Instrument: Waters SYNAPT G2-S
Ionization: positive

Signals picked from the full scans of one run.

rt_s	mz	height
1112	332.304	3.8e2
1112	324.982	3.3e2
1112	199.178	2.7e2
1113	837.227	3.5e2
1113	542.563	3.5e2
1113	157.973	2.5e2
1113	333.009	2.2e2
1115	126.020	5.5e2
1115	360.332	3.0e2
1115	368.858	2.2e2
1116	345.002	6.0e2
1116	143.030	5.8e2
1117	392.901	5.2e2
1117	333.033	2.7e2
1118	429.233	2.5e2
1119	244.976	2.6e2
1119	323.222	2.2e2
1121	416.031	4.4e2
1121	245.012	2.7e2
1121	453.202	2.5e2
1124	709.116	4.1e2
1124	783.125	2.7e2
1124	365.151	2.6e2
1125	322.985	5.8e2
1125	268.975	2.4e2
1125	725.212	2.3e2
1127	329.028	4.2e2
1127	322.955	2.8e2
1129	363.367	4.8e2
1129	280.094	2.7e2
1130	345.000	5.6e2
1130	258.957	5.0e2
1130	234.915	4.6e2
1130	354.936	4.3e2
1130	357.061	3.9e2
1130	418.239	3.1e2
1130	348.325	2.6e2
1130	226.007	2.5e2
1130	631.116	2.5e2
1130	265.115	2.3e2
1130	423.471	2.3e2
1131	312.358	4.6e2
1131	198.974	4.2e2
1131	361.138	2.3e2
1131	324.983	2.3e2
1133	158.977	5.8e2
1133	255.977	5.6e2
1133	503.100	5.1e2
1133	278.950	4.8e2
1133	180.976	4.1e2
1133	266.996	3.4e2
1133	316.963	3.2e2
1133	277.104	2.8e2
1133	321.127	2.6e2
1133	556.954	2.5e2
1133	158.994	2.4e2
1134	335.336	4.5e2
1134	708.126	4.5e2
1134	202.966	4.0e2
1134	141.004	4.0e2
1134	519.131	3.3e2
1134	529.510	3.1e2
1134	207.029	3.0e2
1134	304.984	2.4e2
1134	681.569	2.3e2
1134	373.182	2.3e2
1134	343.987	2.3e2
1135	632.106	4.4e2
1135	709.124	3.9e2
1135	332.350	3.6e2
1135	518.938	3.1e2
1135	327.377	3.1e2
1135	149.024	2.8e2
1136	570.589	6.1e2
1136	329.030	5.2e2
1136	500.476	4.3e2
1136	100.979	3.4e2
1137	240.000	2.9e2
1137	666.578	2.2e2
1138	274.972	4.7e2
1138	763.215	3.4e2
1138	783.129	3.2e2
1138	594.923	3.1e2
1138	503.327	2.9e2
1138	218.945	2.5e2
1138	283.044	2.4e2
1139	614.173	5.7e2
1139	530.525	4.5e2
1139	100.970	3.7e2
1139	402.093	3.2e2
1139	357.064	2.7e2
1139	390.906	2.5e2
1139	637.459	2.4e2
1139	227.005	2.3e2
1139	374.928	2.3e2
1140	296.953	4.1e2
1140	400.970	3.9e2
1140	803.238	3.0e2
1140	356.962	2.9e2
1140	277.101	2.7e2
1140	305.041	2.6e2
1140	399.973	2.3e2
1140	639.268	2.2e2
1141	356.065	5.8e2
1141	572.934	4.6e2
1141	200.986	3.9e2
1141	209.171	2.4e2
1141	429.235	2.4e2
1141	787.223	2.2e2
1141	792.663	2.2e2
1141	357.008	2.2e2
1142	142.975	4.1e2
1142	101.007	3.4e2
1142	332.912	3.0e2
1142	161.981	2.6e2
1142	182.079	2.6e2
1142	556.959	2.4e2
1142	174.088	2.2e2
1143	417.030	4.1e2
1143	432.903	3.0e2
1143	726.225	2.9e2
1143	480.973	2.6e2
1143	316.996	2.5e2
1143	240.230	2.3e2
1144	259.936	5.5e2
1144	225.007	5.3e2
1144	376.927	5.0e2
1144	474.463	5.0e2
1144	300.021	5.0e2
1144	245.012	4.7e2
1144	372.939	4.6e2
1144	512.919	4.3e2
1144	665.568	4.0e2
1144	258.994	3.5e2
1144	400.981	3.5e2
1144	375.091	3.4e2
1144	190.907	3.4e2
1145	258.275	5.1e2
1145	725.219	3.8e2
1145	301.015	3.6e2
1145	346.343	3.4e2
1145	130.931	3.1e2
1145	390.899	3.0e2
1145	162.003	3.0e2
1145	571.590	3.0e2
1145	115.956	2.7e2
1145	306.302	2.7e2
1145	253.225	2.6e2
1145	209.167	2.5e2
1147	326.963	3.7e2
1147	320.959	3.7e2
1147	230.137	3.3e2
1147	409.180	2.6e2
1147	504.101	2.6e2
1148	763.207	5.2e2
1148	143.993	2.6e2
1149	157.973	2.4e2
1149	344.987	2.3e2
1150	116.984	4.4e2
1150	594.920	2.6e2
1151	172.942	6.0e2
1151	416.927	3.2e2
1152	782.146	5.4e2
1152	837.226	5.3e2
1152	265.112	2.8e2
1152	534.915	2.7e2
1153	332.303	4.5e2
1153	783.139	3.6e2
1153	531.525	3.3e2
1153	637.296	2.7e2
1153	437.942	2.2e2
1154	763.216	3.5e2
1154	836.242	3.4e2
1154	663.443	2.9e2
1154	512.407	2.7e2
1155	354.933	4.1e2
1155	615.173	2.8e2
1156	234.913	3.3e2
1156	245.015	2.9e2
1156	374.373	2.8e2
1157	786.223	2.9e2
1157	182.081	2.7e2
1157	366.401	2.3e2
1158	344.998	3.9e2
1158	390.904	3.0e2
1158	445.286	2.6e2
1158	400.971	2.3e2
1158	306.302	2.2e2
1159	356.062	3.2e2
1159	399.974	2.8e2
1160	305.032	3.1e2
1160	323.986	2.5e2
1161	803.241	4.3e2
1161	365.151	3.4e2
1161	415.946	2.4e2
1161	307.061	2.3e2
1163	762.219	5.8e2
1163	803.236	4.0e2
1163	207.029	3.2e2
1163	312.152	2.4e2
